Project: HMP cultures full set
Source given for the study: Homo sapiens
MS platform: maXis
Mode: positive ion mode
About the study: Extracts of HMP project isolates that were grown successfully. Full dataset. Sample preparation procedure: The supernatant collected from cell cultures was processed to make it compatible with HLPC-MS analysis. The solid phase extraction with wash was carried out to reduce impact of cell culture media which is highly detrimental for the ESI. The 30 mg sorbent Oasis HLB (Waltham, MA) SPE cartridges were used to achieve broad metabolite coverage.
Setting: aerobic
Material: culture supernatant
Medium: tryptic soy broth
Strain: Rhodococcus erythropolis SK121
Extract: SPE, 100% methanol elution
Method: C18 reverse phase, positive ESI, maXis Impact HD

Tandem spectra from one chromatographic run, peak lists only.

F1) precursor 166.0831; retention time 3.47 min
picco 84.9520 int. 35 | picco 103.0484 int. 10 | picco 110.9923 int. 6 | picco 120.0752 int. 100 | picco 120.9720 int. 7 | picco 121.0594 int. 6 | picco 122.0327 int. 6 | picco 125.9772 int. 12 | picco 128.0177 int. 10 | picco 139.1178 int. 10 | picco 142.0609 int. 8 | picco 153.0427 int. 6 | picco 162.0103 int. 13 | picco 166.0856 int. 12

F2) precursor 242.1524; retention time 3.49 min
picco 98.0520 int. 29 | picco 124.1119 int. 9 | picco 127.1065 int. 11 | picco 131.0816 int. 100 | picco 157.0510 int. 9 | picco 157.0972 int. 12 | picco 164.0578 int. 8 | picco 166.9730 int. 9 | picco 175.9942 int. 9 | picco 183.1672 int. 11 | picco 198.0835 int. 10 | picco 215.0242 int. 10 | picco 222.0285 int. 10 | picco 225.1610 int. 20

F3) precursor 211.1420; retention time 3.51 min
picco 86.0897 int. 3 | picco 98.0552 int. 12 | picco 111.0339 int. 4 | picco 127.9622 int. 4 | picco 138.1316 int. 5 | picco 154.0725 int. 8 | picco 155.0746 int. 6 | picco 162.0052 int. 3 | picco 169.0741 int. 10 | picco 170.0760 int. 4 | picco 181.0833 int. 5 | picco 183.1506 int. 10 | picco 193.0611 int. 6 | picco 211.1433 int. 100

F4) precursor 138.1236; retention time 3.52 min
picco 81.0460 int. 8 | picco 96.0777 int. 37 | picco 97.0629 int. 13 | picco 105.0637 int. 6 | picco 109.0686 int. 10 | picco 110.0899 int. 10 | picco 121.0343 int. 14 | picco 121.0695 int. 8 | picco 121.0967 int. 22 | picco 124.0462 int. 13 | picco 138.1244 int. 100

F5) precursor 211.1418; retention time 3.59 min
picco 86.0906 int. 9 | picco 106.9580 int. 3 | picco 112.0203 int. 4 | picco 114.0844 int. 4 | picco 114.0997 int. 5 | picco 140.1344 int. 3 | picco 142.9644 int. 3 | picco 150.1193 int. 3 | picco 154.0722 int. 12 | picco 167.1168 int. 4 | picco 183.1392 int. 10 | picco 195.1721 int. 3 | picco 200.0191 int. 5 | picco 211.1426 int. 100

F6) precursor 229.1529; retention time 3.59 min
picco 86.0890 int. 12 | picco 116.9795 int. 11 | picco 160.9977 int. 14 | picco 163.9592 int. 11 | picco 167.0622 int. 10 | picco 169.0929 int. 11 | picco 175.1481 int. 11 | picco 181.0963 int. 18 | picco 181.1389 int. 14 | picco 183.0714 int. 25 | picco 211.1049 int. 18 | picco 212.1523 int. 14 | picco 215.0394 int. 11 | picco 229.1550 int. 100

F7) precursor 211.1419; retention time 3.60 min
picco 84.9539 int. 5 | picco 86.0924 int. 22 | picco 98.0542 int. 12 | picco 114.0841 int. 8 | picco 137.0667 int. 5 | picco 138.1234 int. 8 | picco 140.1370 int. 4 | picco 153.0618 int. 5 | picco 154.0800 int. 11 | picco 166.1216 int. 6 | picco 183.1487 int. 8 | picco 184.1587 int. 5 | picco 188.0370 int. 5 | picco 211.1425 int. 100

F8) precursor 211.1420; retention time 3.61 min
picco 84.9510 int. 4 | picco 85.0940 int. 4 | picco 86.0885 int. 20 | picco 136.9280 int. 3 | picco 138.1226 int. 5 | picco 151.0479 int. 4 | picco 152.0583 int. 12 | picco 153.0612 int. 17 | picco 154.0694 int. 6 | picco 155.1508 int. 5 | picco 179.0441 int. 4 | picco 182.1309 int. 5 | picco 183.1459 int. 6 | picco 211.1425 int. 100

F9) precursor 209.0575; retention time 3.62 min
picco 84.9529 int. 3 | picco 86.0902 int. 4 | picco 105.0270 int. 5 | picco 112.0698 int. 3 | picco 114.0865 int. 7 | picco 143.9925 int. 3 | picco 152.0583 int. 24 | picco 153.0666 int. 11 | picco 154.0745 int. 5 | picco 155.0517 int. 3 | picco 165.1346 int. 3 | picco 173.0622 int. 3 | picco 202.0308 int. 3 | picco 209.0588 int. 100

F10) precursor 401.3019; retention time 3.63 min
picco 83.0520 int. 7 | picco 84.0369 int. 23 | picco 101.0626 int. 6 | picco 102.0474 int. 7 | picco 129.0608 int. 47 | picco 130.0448 int. 100 | picco 147.0720 int. 57 | picco 148.0780 int. 7 | picco 219.2083 int. 8 | picco 237.2193 int. 17 | picco 254.2444 int. 9 | picco 365.2775 int. 8 | picco 366.2643 int. 9 | picco 383.2886 int. 51

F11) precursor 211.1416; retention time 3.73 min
picco 84.0748 int. 4 | picco 86.0882 int. 16 | picco 97.0558 int. 5 | picco 107.0140 int. 5 | picco 110.0669 int. 4 | picco 114.0834 int. 4 | picco 125.0737 int. 7 | picco 132.0816 int. 4 | picco 134.0032 int. 5 | picco 138.1230 int. 12 | picco 154.0702 int. 8 | picco 155.1557 int. 4 | picco 177.1237 int. 4 | picco 211.1422 int. 100

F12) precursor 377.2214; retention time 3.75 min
picco 130.0824 int. 10 | picco 185.1258 int. 17 | picco 213.1009 int. 9 | picco 213.1228 int. 12 | picco 218.1610 int. 10 | picco 225.9598 int. 14 | picco 233.1257 int. 11 | picco 246.1550 int. 10 | picco 271.0757 int. 9 | picco 303.0130 int. 10 | picco 319.0817 int. 10 | picco 355.6638 int. 9 | picco 356.6526 int. 11 | picco 377.2203 int. 100

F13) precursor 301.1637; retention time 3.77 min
picco 84.0706 int. 9 | picco 84.9370 int. 6 | picco 104.0451 int. 8 | picco 113.0536 int. 100 | picco 114.0517 int. 7 | picco 115.0699 int. 18 | picco 122.0923 int. 6 | picco 139.1397 int. 6 | picco 144.9574 int. 7 | picco 173.1264 int. 8 | picco 192.9971 int. 6 | picco 220.8960 int. 12 | picco 259.2523 int. 9 | picco 299.1435 int. 6

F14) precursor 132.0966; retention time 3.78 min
picco 85.0360 int. 12 | picco 86.0889 int. 100 | picco 113.9641 int. 9 | picco 116.9670 int. 9 | picco 122.0363 int. 18 | picco 132.0964 int. 29

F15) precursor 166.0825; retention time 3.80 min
picco 84.9517 int. 14 | picco 102.9729 int. 4 | picco 120.0741 int. 100 | picco 120.9765 int. 5 | picco 121.0793 int. 7 | picco 123.9774 int. 5 | picco 126.9902 int. 4 | picco 138.9918 int. 6 | picco 143.9921 int. 12 | picco 148.0745 int. 5 | picco 152.0563 int. 6 | picco 152.9367 int. 4 | picco 162.0038 int. 6 | picco 166.0838 int. 22

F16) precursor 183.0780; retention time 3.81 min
picco 74.9629 int. 7 | picco 105.0269 int. 100 | picco 106.0312 int. 10 | picco 110.0621 int. 10 | picco 143.9924 int. 6 | picco 147.0437 int. 8 | picco 152.0600 int. 7 | picco 154.1416 int. 8 | picco 159.9653 int. 11 | picco 161.0075 int. 6 | picco 164.0692 int. 5 | picco 165.1210 int. 6 | picco 178.9881 int. 7 | picco 183.0762 int. 74

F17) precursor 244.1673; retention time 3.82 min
picco 86.0576 int. 12 | picco 91.0455 int. 16 | picco 98.0533 int. 60 | picco 113.0540 int. 20 | picco 138.0888 int. 19 | picco 154.0720 int. 26 | picco 167.1415 int. 15 | picco 181.0935 int. 28 | picco 183.0820 int. 16 | picco 212.0139 int. 17 | picco 215.0155 int. 16 | picco 220.8555 int. 13 | picco 229.0671 int. 15 | picco 244.1712 int. 100

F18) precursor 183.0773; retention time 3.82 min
picco 81.0271 int. 7 | picco 83.0643 int. 6 | picco 86.9761 int. 7 | picco 95.0422 int. 9 | picco 95.0785 int. 7 | picco 99.9308 int. 6 | picco 105.0265 int. 78 | picco 106.0451 int. 6 | picco 117.0558 int. 6 | picco 155.1150 int. 7 | picco 164.9979 int. 5 | picco 169.0376 int. 11 | picco 181.0645 int. 7 | picco 183.0784 int. 100

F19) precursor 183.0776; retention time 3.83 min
picco 86.0857 int. 9 | picco 103.0179 int. 13 | picco 105.0276 int. 59 | picco 106.0254 int. 17 | picco 109.0696 int. 14 | picco 112.9542 int. 17 | picco 125.1228 int. 12 | picco 146.9905 int. 16 | picco 159.9600 int. 26 | picco 161.0937 int. 10 | picco 167.1427 int. 9 | picco 170.0028 int. 15 | picco 179.9904 int. 10 | picco 183.0758 int. 100

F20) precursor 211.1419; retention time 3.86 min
picco 84.0364 int. 4 | picco 86.0885 int. 20 | picco 87.0915 int. 3 | picco 98.0540 int. 3 | picco 100.1067 int. 3 | picco 114.0815 int. 4 | picco 140.1391 int. 4 | picco 141.0942 int. 4 | picco 169.9835 int. 3 | picco 170.0115 int. 6 | picco 170.9375 int. 4 | picco 183.1448 int. 9 | picco 200.1206 int. 3 | picco 211.1421 int. 100

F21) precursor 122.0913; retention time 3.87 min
picco 105.0640 int. 100 | picco 122.0911 int. 10

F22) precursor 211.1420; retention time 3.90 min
picco 86.0890 int. 8 | picco 98.0504 int. 4 | picco 114.0839 int. 3 | picco 115.9978 int. 3 | picco 123.0863 int. 3 | picco 138.1236 int. 7 | picco 141.0556 int. 4 | picco 165.1017 int. 4 | picco 173.0110 int. 3 | picco 183.1221 int. 7 | picco 183.1546 int. 10 | picco 187.0084 int. 3 | picco 209.1271 int. 4 | picco 211.1424 int. 100

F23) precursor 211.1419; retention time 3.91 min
picco 86.0895 int. 13 | picco 95.0452 int. 7 | picco 97.0941 int. 7 | picco 98.0552 int. 15 | picco 115.0499 int. 5 | picco 125.1021 int. 5 | picco 126.0690 int. 6 | picco 142.0305 int. 5 | picco 154.0707 int. 18 | picco 168.1308 int. 5 | picco 169.0742 int. 6 | picco 183.1453 int. 9 | picco 194.1169 int. 8 | picco 211.1431 int. 100

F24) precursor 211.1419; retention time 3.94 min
picco 86.0882 int. 20 | picco 98.0518 int. 29 | picco 114.0891 int. 6 | picco 127.0825 int. 4 | picco 138.1230 int. 7 | picco 153.0557 int. 6 | picco 154.0709 int. 4 | picco 166.1238 int. 4 | picco 169.0919 int. 3 | picco 178.0340 int. 5 | picco 183.1489 int. 16 | picco 192.0806 int. 3 | picco 199.8700 int. 3 | picco 211.1425 int. 100

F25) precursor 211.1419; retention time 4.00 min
picco 86.0898 int. 23 | picco 87.0942 int. 4 | picco 98.0520 int. 11 | picco 110.0551 int. 4 | picco 114.0840 int. 4 | picco 114.9649 int. 4 | picco 125.9732 int. 4 | picco 138.1239 int. 11 | picco 155.0719 int. 4 | picco 183.1449 int. 4 | picco 191.0034 int. 6 | picco 194.1136 int. 6 | picco 200.1102 int. 4 | picco 211.1428 int. 100

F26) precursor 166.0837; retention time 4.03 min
picco 74.9246 int. 4 | picco 84.9519 int. 20 | picco 103.0486 int. 6 | picco 107.0444 int. 5 | picco 109.0757 int. 4 | picco 119.9891 int. 3 | picco 120.0759 int. 100 | picco 125.9824 int. 7 | picco 133.9611 int. 6 | picco 138.9739 int. 4 | picco 143.9913 int. 4 | picco 149.0039 int. 5 | picco 149.0515 int. 4 | picco 162.0093 int. 4

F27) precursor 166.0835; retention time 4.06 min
picco 76.9989 int. 5 | picco 84.9516 int. 26 | picco 105.0347 int. 5 | picco 107.0398 int. 4 | picco 118.0235 int. 5 | picco 120.0759 int. 100 | picco 121.0786 int. 22 | picco 125.9799 int. 5 | picco 131.0414 int. 4 | picco 131.0622 int. 6 | picco 139.1129 int. 5 | picco 149.0588 int. 6 | picco 162.0136 int. 9 | picco 166.0861 int. 16

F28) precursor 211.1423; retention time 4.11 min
picco 86.0911 int. 11 | picco 87.0913 int. 6 | picco 98.0512 int. 10 | picco 107.0418 int. 4 | picco 109.0611 int. 5 | picco 110.0903 int. 5 | picco 127.0814 int. 4 | picco 129.9928 int. 4 | picco 154.0700 int. 8 | picco 155.1522 int. 11 | picco 169.0024 int. 5 | picco 175.1451 int. 5 | picco 183.1416 int. 10 | picco 211.1416 int. 100

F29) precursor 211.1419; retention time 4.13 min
picco 84.9570 int. 4 | picco 86.0901 int. 3 | picco 87.0877 int. 3 | picco 98.0540 int. 8 | picco 105.0410 int. 4 | picco 121.0870 int. 4 | picco 131.9228 int. 3 | picco 131.9958 int. 3 | picco 138.1228 int. 9 | picco 154.0699 int. 4 | picco 155.1514 int. 4 | picco 168.9774 int. 3 | picco 183.1438 int. 10 | picco 211.1414 int. 100

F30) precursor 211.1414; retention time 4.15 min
picco 86.0883 int. 15 | picco 98.0544 int. 4 | picco 102.9603 int. 4 | picco 115.0847 int. 3 | picco 126.0723 int. 4 | picco 138.1241 int. 5 | picco 149.0560 int. 3 | picco 154.0705 int. 5 | picco 155.1519 int. 4 | picco 171.1106 int. 3 | picco 181.1523 int. 2 | picco 188.0197 int. 2 | picco 193.0886 int. 3 | picco 211.1419 int. 100

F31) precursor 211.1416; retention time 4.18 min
picco 86.0895 int. 29 | picco 98.0571 int. 4 | picco 114.0897 int. 6 | picco 126.0729 int. 4 | picco 127.0809 int. 4 | picco 137.0276 int. 4 | picco 138.1221 int. 9 | picco 152.0648 int. 6 | picco 154.0685 int. 16 | picco 155.1523 int. 6 | picco 175.1075 int. 4 | picco 183.1501 int. 10 | picco 184.1431 int. 4 | picco 211.1425 int. 100

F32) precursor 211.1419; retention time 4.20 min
picco 84.9522 int. 5 | picco 86.0899 int. 14 | picco 98.0539 int. 12 | picco 114.0863 int. 5 | picco 124.9660 int. 4 | picco 125.0823 int. 4 | picco 138.1243 int. 6 | picco 150.9909 int. 5 | picco 155.0703 int. 6 | picco 159.0527 int. 4 | picco 175.0952 int. 4 | picco 178.0687 int. 4 | picco 183.1459 int. 9 | picco 211.1414 int. 100

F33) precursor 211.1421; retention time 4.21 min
picco 84.9493 int. 4 | picco 86.0510 int. 5 | picco 86.0907 int. 20 | picco 99.0489 int. 4 | picco 138.1235 int. 4 | picco 161.0237 int. 4 | picco 161.9933 int. 5 | picco 171.1033 int. 5 | picco 178.0348 int. 7 | picco 183.1482 int. 4 | picco 187.0105 int. 5 | picco 192.1038 int. 4 | picco 195.0721 int. 5 | picco 211.1428 int. 100

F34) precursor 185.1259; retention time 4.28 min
picco 86.0890 int. 20 | picco 110.0729 int. 14 | picco 124.0752 int. 15 | picco 145.0489 int. 15 | picco 148.9529 int. 10 | picco 161.0417 int. 8 | picco 161.9701 int. 19 | picco 163.0001 int. 16 | picco 163.0609 int. 8 | picco 164.1002 int. 10 | picco 172.0243 int. 10 | picco 178.9747 int. 15 | picco 181.9504 int. 12 | picco 185.1243 int. 100

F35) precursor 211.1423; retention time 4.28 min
picco 81.0262 int. 7 | picco 81.0607 int. 12 | picco 110.0540 int. 6 | picco 136.0975 int. 7 | picco 139.1293 int. 6 | picco 140.1374 int. 5 | picco 142.1182 int. 4 | picco 149.9378 int. 4 | picco 154.0701 int. 11 | picco 183.1379 int. 10 | picco 184.0993 int. 5 | picco 193.1593 int. 5 | picco 193.9632 int. 5 | picco 211.1410 int. 100

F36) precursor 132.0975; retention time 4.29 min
picco 86.0895 int. 100 | picco 91.8986 int. 14 | picco 97.0237 int. 9 | picco 113.9574 int. 38 | picco 115.0792 int. 14 | picco 130.0437 int. 13 | picco 132.0954 int. 64

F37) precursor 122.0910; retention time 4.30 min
picco 84.0713 int. 5 | picco 105.0260 int. 4 | picco 105.0634 int. 100 | picco 109.0806 int. 4 | picco 111.9865 int. 5 | picco 122.0922 int. 16

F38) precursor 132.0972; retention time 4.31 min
picco 85.0778 int. 7 | picco 86.0886 int. 100 | picco 87.0936 int. 14 | picco 103.0422 int. 12 | picco 104.0456 int. 6 | picco 112.9845 int. 5 | picco 116.0664 int. 7 | picco 130.0135 int. 4 | picco 132.0945 int. 33

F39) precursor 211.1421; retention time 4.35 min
picco 86.0997 int. 4 | picco 98.0514 int. 8 | picco 99.0542 int. 7 | picco 114.0881 int. 4 | picco 126.0830 int. 4 | picco 137.0565 int. 3 | picco 138.1228 int. 14 | picco 154.0711 int. 7 | picco 155.1566 int. 4 | picco 162.0020 int. 4 | picco 167.1514 int. 4 | picco 192.0574 int. 3 | picco 193.1420 int. 4 | picco 211.1418 int. 100

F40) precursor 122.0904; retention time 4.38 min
picco 99.9438 int. 5 | picco 103.0474 int. 4 | picco 105.0632 int. 100 | picco 106.0659 int. 12 | picco 122.0903 int. 16

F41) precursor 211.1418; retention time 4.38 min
picco 86.0877 int. 7 | picco 114.0874 int. 4 | picco 120.0732 int. 3 | picco 125.9922 int. 3 | picco 138.1248 int. 7 | picco 141.0939 int. 5 | picco 141.1458 int. 3 | picco 154.0032 int. 4 | picco 158.0578 int. 3 | picco 175.1439 int. 3 | picco 183.1455 int. 6 | picco 186.9962 int. 3 | picco 192.1108 int. 3 | picco 211.1408 int. 100

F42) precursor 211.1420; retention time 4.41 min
picco 86.0883 int. 10 | picco 98.0193 int. 3 | picco 98.0661 int. 2 | picco 114.0887 int. 5 | picco 120.9801 int. 2 | picco 133.0922 int. 2 | picco 138.1222 int. 3 | picco 153.0581 int. 2 | picco 154.0698 int. 2 | picco 166.9837 int. 2 | picco 183.1460 int. 4 | picco 188.0170 int. 2 | picco 189.0805 int. 2 | picco 211.1423 int. 100

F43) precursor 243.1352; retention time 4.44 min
picco 84.0319 int. 8 | picco 86.0857 int. 8 | picco 105.0205 int. 7 | picco 120.0736 int. 19 | picco 179.0713 int. 9 | picco 181.1139 int. 10 | picco 191.1012 int. 11 | picco 197.0082 int. 9 | picco 197.1236 int. 8 | picco 222.0791 int. 10 | picco 223.1486 int. 7 | picco 225.1557 int. 6 | picco 226.1673 int. 7 | picco 243.1330 int. 100

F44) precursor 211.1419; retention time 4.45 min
picco 86.0882 int. 12 | picco 98.0463 int. 4 | picco 100.9908 int. 5 | picco 114.0903 int. 5 | picco 126.0741 int. 3 | picco 129.0589 int. 6 | picco 138.1227 int. 6 | picco 154.0691 int. 6 | picco 168.0203 int. 3 | picco 185.1580 int. 4 | picco 192.0673 int. 3 | picco 200.0358 int. 4 | picco 209.1269 int. 4 | picco 211.1435 int. 100

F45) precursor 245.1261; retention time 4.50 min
picco 101.1006 int. 13 | picco 130.0640 int. 11 | picco 162.9967 int. 18 | picco 179.0258 int. 14 | picco 181.0932 int. 13 | picco 184.9855 int. 13 | picco 201.0244 int. 19 | picco 201.1156 int. 10 | picco 213.0870 int. 18 | picco 215.1215 int. 14 | picco 223.9472 int. 16 | picco 234.1030 int. 16 | picco 243.1290 int. 11 | picco 245.1250 int. 100

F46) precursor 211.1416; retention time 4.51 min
picco 86.0523 int. 4 | picco 86.0857 int. 12 | picco 98.0531 int. 9 | picco 130.9962 int. 4 | picco 132.9221 int. 3 | picco 138.1290 int. 6 | picco 149.0095 int. 3 | picco 154.0698 int. 15 | picco 162.0046 int. 2 | picco 162.9655 int. 4 | picco 183.1446 int. 9 | picco 192.1089 int. 5 | picco 196.0743 int. 6 | picco 211.1416 int. 100

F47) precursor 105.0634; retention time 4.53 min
picco 79.0458 int. 17 | picco 103.0479 int. 9 | picco 105.0645 int. 100

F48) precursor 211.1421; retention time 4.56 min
picco 80.9399 int. 5 | picco 86.0850 int. 7 | picco 98.0537 int. 15 | picco 98.0910 int. 6 | picco 114.0874 int. 4 | picco 125.9826 int. 4 | picco 138.1068 int. 6 | picco 149.9326 int. 4 | picco 154.0562 int. 5 | picco 154.0828 int. 8 | picco 155.0726 int. 4 | picco 155.1521 int. 7 | picco 167.1430 int. 6 | picco 211.1432 int. 100

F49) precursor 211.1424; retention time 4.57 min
picco 86.0894 int. 20 | picco 97.0987 int. 7 | picco 98.0525 int. 15 | picco 98.9676 int. 7 | picco 114.0850 int. 11 | picco 125.9740 int. 5 | picco 138.1098 int. 9 | picco 141.0987 int. 5 | picco 155.1574 int. 5 | picco 183.1432 int. 10 | picco 189.0582 int. 6 | picco 195.1233 int. 5 | picco 209.0308 int. 5 | picco 211.1415 int. 100

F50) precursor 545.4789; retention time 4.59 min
picco 83.0768 int. 10 | picco 97.0573 int. 6 | picco 97.0923 int. 6 | picco 125.0930 int. 7 | picco 135.1135 int. 14 | picco 149.1280 int. 8 | picco 153.1257 int. 9 | picco 167.1389 int. 9 | picco 185.1511 int. 6 | picco 219.2072 int. 19 | picco 237.2179 int. 43 | picco 238.2232 int. 6 | picco 255.2304 int. 100 | picco 256.2356 int. 16

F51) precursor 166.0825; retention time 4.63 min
picco 84.9504 int. 35 | picco 86.0540 int. 6 | picco 120.0759 int. 100 | picco 120.9734 int. 8 | picco 121.0588 int. 5 | picco 121.0789 int. 15 | picco 124.0832 int. 10 | picco 125.9783 int. 6 | picco 130.0474 int. 5 | picco 142.0338 int. 10 | picco 143.9907 int. 8 | picco 149.0556 int. 5 | picco 162.0020 int. 11 | picco 166.0833 int. 38

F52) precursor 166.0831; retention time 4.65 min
picco 84.9531 int. 26 | picco 85.9567 int. 7 | picco 113.9603 int. 6 | picco 120.0744 int. 100 | picco 121.0801 int. 7 | picco 143.9935 int. 16 | picco 149.0315 int. 6 | picco 149.0552 int. 6 | picco 149.1089 int. 9 | picco 151.0751 int. 7 | picco 161.9999 int. 20 | picco 162.0429 int. 11 | picco 166.0826 int. 41

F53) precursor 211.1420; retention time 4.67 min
picco 86.0901 int. 11 | picco 98.0532 int. 15 | picco 114.0826 int. 5 | picco 138.1243 int. 9 | picco 154.0735 int. 2 | picco 165.1037 int. 3 | picco 166.0037 int. 4 | picco 166.0629 int. 4 | picco 167.0207 int. 4 | picco 168.1336 int. 3 | picco 175.0261 int. 4 | picco 183.1403 int. 3 | picco 202.0622 int. 6 | picco 211.1420 int. 100

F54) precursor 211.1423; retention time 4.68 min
picco 76.9210 int. 4 | picco 86.0904 int. 10 | picco 118.9953 int. 5 | picco 122.0808 int. 3 | picco 137.9688 int. 7 | picco 138.1235 int. 4 | picco 146.9907 int. 5 | picco 154.0697 int. 4 | picco 163.1183 int. 4 | picco 176.0768 int. 8 | picco 183.0060 int. 8 | picco 183.1433 int. 16 | picco 211.1416 int. 100

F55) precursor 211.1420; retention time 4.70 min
picco 86.0908 int. 20 | picco 98.0526 int. 12 | picco 99.0621 int. 9 | picco 110.0521 int. 8 | picco 121.9898 int. 8 | picco 138.1249 int. 7 | picco 140.1311 int. 6 | picco 153.0633 int. 9 | picco 154.0640 int. 12 | picco 155.9731 int. 6 | picco 165.0631 int. 6 | picco 168.1407 int. 5 | picco 183.1530 int. 25 | picco 211.1401 int. 100

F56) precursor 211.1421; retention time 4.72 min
picco 86.0732 int. 7 | picco 86.0896 int. 32 | picco 98.0536 int. 11 | picco 107.9250 int. 7 | picco 114.0869 int. 14 | picco 138.1245 int. 9 | picco 139.1220 int. 7 | picco 141.0249 int. 9 | picco 151.0284 int. 8 | picco 167.1274 int. 8 | picco 173.9523 int. 6 | picco 183.1484 int. 19 | picco 187.0729 int. 6 | picco 211.1400 int. 100

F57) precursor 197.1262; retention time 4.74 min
picco 86.0885 int. 4 | picco 98.0545 int. 14 | picco 100.0692 int. 8 | picco 120.0733 int. 6 | picco 133.9610 int. 5 | picco 142.9630 int. 4 | picco 153.0692 int. 3 | picco 154.0685 int. 8 | picco 169.1287 int. 9 | picco 174.9643 int. 4 | picco 178.0865 int. 4 | picco 180.0850 int. 4 | picco 184.0135 int. 4 | picco 197.1278 int. 100

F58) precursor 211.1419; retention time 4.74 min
picco 86.0906 int. 14 | picco 87.0537 int. 6 | picco 95.0641 int. 5 | picco 98.0506 int. 4 | picco 110.0656 int. 3 | picco 113.0639 int. 3 | picco 114.0847 int. 4 | picco 138.0439 int. 3 | picco 165.0994 int. 6 | picco 177.0568 int. 4 | picco 183.1495 int. 10 | picco 184.1488 int. 4 | picco 202.0423 int. 4 | picco 211.1420 int. 100

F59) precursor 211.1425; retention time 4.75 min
picco 86.0877 int. 12 | picco 87.0959 int. 7 | picco 88.9458 int. 7 | picco 138.1267 int. 8 | picco 149.0121 int. 5 | picco 154.0709 int. 15 | picco 155.0707 int. 7 | picco 164.9860 int. 8 | picco 183.1481 int. 5 | picco 211.1412 int. 100

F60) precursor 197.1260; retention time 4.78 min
picco 83.0747 int. 7 | picco 97.0171 int. 8 | picco 123.1120 int. 10 | picco 124.1082 int. 13 | picco 154.0941 int. 10 | picco 154.9938 int. 7 | picco 155.0907 int. 9 | picco 159.1002 int. 8 | picco 168.1077 int. 8 | picco 169.1284 int. 8 | picco 173.0970 int. 60 | picco 173.1459 int. 8 | picco 182.1022 int. 100 | picco 197.1225 int. 55

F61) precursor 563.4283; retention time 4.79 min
picco 201.1400 int. 5 | picco 231.0877 int. 3 | picco 293.2086 int. 100 | picco 294.2116 int. 20 | picco 295.2110 int. 12 | picco 309.1657 int. 5 | picco 327.1339 int. 3 | picco 345.1946 int. 7 | picco 347.0758 int. 3 | picco 360.1821 int. 3 | picco 374.0772 int. 4 | picco 385.0047 int. 4 | picco 446.7662 int. 4 | picco 506.1980 int. 5

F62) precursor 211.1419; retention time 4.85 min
picco 81.0024 int. 7 | picco 84.9583 int. 8 | picco 86.0895 int. 12 | picco 96.0781 int. 6 | picco 98.0544 int. 7 | picco 123.1377 int. 7 | picco 125.0676 int. 6 | picco 138.0696 int. 6 | picco 138.1262 int. 8 | picco 141.9775 int. 9 | picco 154.0760 int. 7 | picco 181.0683 int. 7 | picco 191.0487 int. 6 | picco 211.1413 int. 100

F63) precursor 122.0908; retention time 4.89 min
picco 79.0056 int. 10 | picco 79.0440 int. 9 | picco 103.0477 int. 12 | picco 105.0276 int. 8 | picco 105.0626 int. 100 | picco 106.0680 int. 7 | picco 122.0896 int. 28

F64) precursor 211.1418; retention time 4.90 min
picco 84.9517 int. 3 | picco 86.0534 int. 3 | picco 86.0901 int. 11 | picco 98.0528 int. 14 | picco 99.0518 int. 3 | picco 154.0669 int. 3 | picco 155.0869 int. 4 | picco 183.1416 int. 10 | picco 184.0167 int. 4 | picco 184.1500 int. 5 | picco 194.1174 int. 3 | picco 199.0416 int. 3 | picco 206.9769 int. 4 | picco 211.1430 int. 100

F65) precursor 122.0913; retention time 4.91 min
picco 83.0480 int. 5 | picco 105.0632 int. 100 | picco 106.0675 int. 12 | picco 122.0946 int. 8

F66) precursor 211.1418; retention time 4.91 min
picco 86.0923 int. 19 | picco 87.0918 int. 6 | picco 98.0536 int. 9 | picco 123.0610 int. 5 | picco 154.0713 int. 7 | picco 155.1511 int. 6 | picco 157.9781 int. 5 | picco 166.9029 int. 9 | picco 183.1486 int. 6 | picco 192.1194 int. 6 | picco 195.0765 int. 5 | picco 199.0002 int. 6 | picco 202.9929 int. 5 | picco 211.1411 int. 100

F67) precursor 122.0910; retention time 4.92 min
picco 103.0456 int. 14 | picco 105.0413 int. 6 | picco 105.0637 int. 100 | picco 106.0667 int. 15 | picco 112.0303 int. 7 | picco 122.0913 int. 37

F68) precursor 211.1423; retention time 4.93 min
picco 86.0875 int. 9 | picco 98.0570 int. 5 | picco 112.0957 int. 6 | picco 114.0853 int. 6 | picco 138.1230 int. 5 | picco 141.0506 int. 5 | picco 150.0497 int. 5 | picco 154.0786 int. 4 | picco 165.0898 int. 4 | picco 177.0189 int. 6 | picco 183.1108 int. 4 | picco 183.1458 int. 13 | picco 184.0065 int. 4 | picco 211.1414 int. 100

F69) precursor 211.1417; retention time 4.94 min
picco 85.0313 int. 5 | picco 86.0886 int. 26 | picco 87.0938 int. 11 | picco 98.0554 int. 9 | picco 110.0545 int. 6 | picco 114.0876 int. 12 | picco 116.9777 int. 6 | picco 125.0757 int. 6 | picco 138.1335 int. 7 | picco 154.0729 int. 7 | picco 170.8598 int. 6 | picco 183.1456 int. 7 | picco 185.0090 int. 6 | picco 211.1415 int. 100

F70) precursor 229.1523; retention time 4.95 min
picco 131.9914 int. 4 | picco 181.0988 int. 13 | picco 183.0771 int. 5 | picco 183.1441 int. 29 | picco 184.1489 int. 5 | picco 186.9369 int. 4 | picco 188.0647 int. 7 | picco 201.0066 int. 6 | picco 211.1027 int. 11 | picco 229.1556 int. 100

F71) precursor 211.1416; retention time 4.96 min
picco 76.9154 int. 5 | picco 86.0892 int. 13 | picco 98.0613 int. 5 | picco 98.9744 int. 6 | picco 114.0874 int. 11 | picco 126.0726 int. 5 | picco 143.9891 int. 5 | picco 149.9375 int. 5 | picco 167.0009 int. 4 | picco 175.1043 int. 7 | picco 183.1487 int. 11 | picco 192.0938 int. 6 | picco 202.9533 int. 6 | picco 211.1413 int. 100

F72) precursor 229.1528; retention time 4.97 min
picco 82.0208 int. 9 | picco 84.0728 int. 8 | picco 86.0927 int. 8 | picco 163.9096 int. 11 | picco 167.0485 int. 10 | picco 181.0878 int. 18 | picco 182.0992 int. 8 | picco 183.1062 int. 11 | picco 183.1421 int. 11 | picco 186.9814 int. 10 | picco 207.0122 int. 8 | picco 210.0925 int. 9 | picco 218.1398 int. 9 | picco 229.1526 int. 100

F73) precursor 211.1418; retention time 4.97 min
picco 86.0909 int. 9 | picco 98.0582 int. 7 | picco 114.0773 int. 5 | picco 138.1258 int. 4 | picco 140.1392 int. 4 | picco 143.9940 int. 5 | picco 147.9354 int. 3 | picco 154.0743 int. 12 | picco 169.1007 int. 6 | picco 175.0421 int. 5 | picco 183.1540 int. 4 | picco 195.0881 int. 4 | picco 195.1725 int. 4 | picco 211.1410 int. 100

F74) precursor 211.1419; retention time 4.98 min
picco 84.9533 int. 6 | picco 86.0875 int. 13 | picco 125.1035 int. 9 | picco 138.1252 int. 9 | picco 150.0608 int. 6 | picco 153.0617 int. 7 | picco 154.0652 int. 9 | picco 156.0680 int. 7 | picco 158.9841 int. 7 | picco 166.1175 int. 5 | picco 169.1201 int. 8 | picco 193.1329 int. 7 | picco 200.1115 int. 6 | picco 211.1421 int. 100

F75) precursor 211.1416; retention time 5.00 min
picco 84.9551 int. 6 | picco 86.0901 int. 37 | picco 98.0536 int. 5 | picco 114.0241 int. 5 | picco 114.0885 int. 6 | picco 151.0335 int. 6 | picco 154.0659 int. 4 | picco 156.0673 int. 4 | picco 167.0603 int. 6 | picco 168.0996 int. 7 | picco 183.1473 int. 17 | picco 194.1118 int. 7 | picco 206.9941 int. 5 | picco 211.1419 int. 100

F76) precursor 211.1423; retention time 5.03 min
picco 84.0739 int. 4 | picco 86.0895 int. 14 | picco 88.9007 int. 4 | picco 98.0540 int. 14 | picco 99.0138 int. 5 | picco 110.0651 int. 2 | picco 114.0865 int. 11 | picco 131.9273 int. 3 | picco 148.0891 int. 2 | picco 154.0682 int. 8 | picco 166.1079 int. 3 | picco 168.0916 int. 4 | picco 211.1415 int. 100

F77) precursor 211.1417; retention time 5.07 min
picco 84.9505 int. 5 | picco 86.0894 int. 9 | picco 98.0547 int. 8 | picco 127.0808 int. 6 | picco 138.1230 int. 8 | picco 154.0526 int. 6 | picco 165.0830 int. 5 | picco 166.1208 int. 5 | picco 167.1343 int. 8 | picco 183.1485 int. 12 | picco 193.0562 int. 5 | picco 194.0700 int. 7 | picco 194.1034 int. 6 | picco 211.1438 int. 100

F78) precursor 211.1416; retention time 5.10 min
picco 86.0851 int. 9 | picco 95.0543 int. 6 | picco 98.0503 int. 14 | picco 114.0655 int. 3 | picco 140.0812 int. 6 | picco 149.0088 int. 4 | picco 153.0639 int. 4 | picco 154.0685 int. 3 | picco 164.1397 int. 4 | picco 183.1467 int. 14 | picco 195.0136 int. 3 | picco 211.1425 int. 100

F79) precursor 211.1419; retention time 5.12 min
picco 86.0888 int. 16 | picco 101.0537 int. 4 | picco 114.0840 int. 11 | picco 127.9594 int. 7 | picco 137.9926 int. 8 | picco 138.1227 int. 12 | picco 154.0711 int. 12 | picco 154.9345 int. 4 | picco 180.0865 int. 10 | picco 181.9927 int. 7 | picco 183.1426 int. 5 | picco 211.1419 int. 100

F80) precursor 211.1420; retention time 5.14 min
picco 83.0771 int. 5 | picco 86.0903 int. 19 | picco 86.1062 int. 4 | picco 98.0521 int. 6 | picco 113.0820 int. 7 | picco 138.1250 int. 8 | picco 147.9787 int. 7 | picco 154.0669 int. 8 | picco 155.1502 int. 6 | picco 186.9841 int. 5 | picco 187.0678 int. 8 | picco 211.1422 int. 100

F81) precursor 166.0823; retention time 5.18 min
picco 80.9411 int. 10 | picco 84.9523 int. 44 | picco 91.0508 int. 9 | picco 93.0391 int. 6 | picco 94.0558 int. 11 | picco 119.0371 int. 13 | picco 119.8852 int. 6 | picco 120.0750 int. 100 | picco 133.0465 int. 14 | picco 139.0866 int. 6 | picco 149.0476 int. 7 | picco 150.0012 int. 13 | picco 161.9943 int. 4 | picco 166.0796 int. 8

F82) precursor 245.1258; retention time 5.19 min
picco 86.0967 int. 13 | picco 98.0579 int. 12 | picco 99.0401 int. 19 | picco 124.0837 int. 14 | picco 147.1069 int. 16 | picco 154.0688 int. 22 | picco 155.0644 int. 12 | picco 181.0942 int. 38 | picco 191.9924 int. 14 | picco 206.8139 int. 17 | picco 220.9007 int. 15 | picco 224.0517 int. 15 | picco 229.0954 int. 15 | picco 245.1277 int. 100

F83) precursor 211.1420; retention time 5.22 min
picco 74.9211 int. 6 | picco 80.9410 int. 4 | picco 83.9649 int. 4 | picco 86.0902 int. 11 | picco 98.0554 int. 18 | picco 114.0875 int. 6 | picco 138.1231 int. 7 | picco 140.1427 int. 4 | picco 154.0730 int. 10 | picco 155.1563 int. 3 | picco 183.1568 int. 5 | picco 184.1521 int. 4 | picco 207.8401 int. 4 | picco 211.1425 int. 100

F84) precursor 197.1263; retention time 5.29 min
picco 93.0152 int. 6 | picco 95.0807 int. 6 | picco 100.0686 int. 7 | picco 120.0766 int. 9 | picco 138.9433 int. 5 | picco 150.1017 int. 6 | picco 152.0312 int. 11 | picco 156.9416 int. 5 | picco 169.1313 int. 5 | picco 170.1324 int. 7 | picco 173.0733 int. 7 | picco 182.0767 int. 6 | picco 186.0716 int. 7 | picco 197.1261 int. 100

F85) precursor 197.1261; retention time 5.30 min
picco 84.0734 int. 13 | picco 100.0676 int. 8 | picco 113.0622 int. 7 | picco 120.0706 int. 8 | picco 131.9540 int. 9 | picco 135.0893 int. 9 | picco 143.0425 int. 12 | picco 149.9901 int. 6 | picco 153.0544 int. 6 | picco 153.1242 int. 8 | picco 153.1480 int. 8 | picco 154.0627 int. 9 | picco 169.0728 int. 7 | picco 197.1251 int. 100

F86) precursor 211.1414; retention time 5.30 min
picco 84.9517 int. 4 | picco 86.0894 int. 16 | picco 98.0538 int. 6 | picco 114.0908 int. 11 | picco 138.1242 int. 6 | picco 154.0650 int. 9 | picco 170.0739 int. 7 | picco 183.1478 int. 15 | picco 189.9797 int. 3 | picco 194.1241 int. 8 | picco 211.1420 int. 100

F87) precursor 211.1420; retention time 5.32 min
picco 84.0215 int. 6 | picco 86.0892 int. 27 | picco 99.0571 int. 6 | picco 121.0362 int. 12 | picco 121.0595 int. 8 | picco 138.1258 int. 22 | picco 140.1387 int. 6 | picco 154.0724 int. 6 | picco 155.0766 int. 6 | picco 156.1435 int. 7 | picco 167.1523 int. 6 | picco 171.1149 int. 5 | picco 183.1479 int. 6 | picco 211.1399 int. 100

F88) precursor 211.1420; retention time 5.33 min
picco 86.0760 int. 3 | picco 86.0908 int. 7 | picco 98.0533 int. 4 | picco 114.0838 int. 3 | picco 124.0683 int. 4 | picco 146.0215 int. 3 | picco 147.0290 int. 4 | picco 147.9846 int. 5 | picco 154.0757 int. 6 | picco 167.1115 int. 5 | picco 183.1469 int. 11 | picco 185.0375 int. 3 | picco 196.1298 int. 3 | picco 211.1412 int. 100

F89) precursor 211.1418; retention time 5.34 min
picco 83.0803 int. 10 | picco 86.0893 int. 8 | picco 98.0526 int. 14 | picco 114.0832 int. 11 | picco 138.1320 int. 7 | picco 143.9900 int. 7 | picco 152.0505 int. 9 | picco 154.0741 int. 10 | picco 155.1513 int. 10 | picco 166.1106 int. 10 | picco 170.0714 int. 11 | picco 183.1028 int. 10 | picco 201.0233 int. 9 | picco 211.1407 int. 100

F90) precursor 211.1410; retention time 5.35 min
picco 86.0891 int. 39 | picco 87.0965 int. 3 | picco 110.0657 int. 3 | picco 111.0271 int. 3 | picco 123.0864 int. 4 | picco 132.9807 int. 5 | picco 134.0929 int. 4 | picco 138.1195 int. 12 | picco 150.9160 int. 3 | picco 155.0746 int. 4 | picco 156.0865 int. 2 | picco 185.1045 int. 3 | picco 189.0829 int. 4 | picco 211.1404 int. 100

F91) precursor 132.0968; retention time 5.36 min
picco 86.0898 int. 100 | picco 98.0019 int. 8 | picco 115.9589 int. 10 | picco 126.9603 int. 7 | picco 132.0934 int. 7
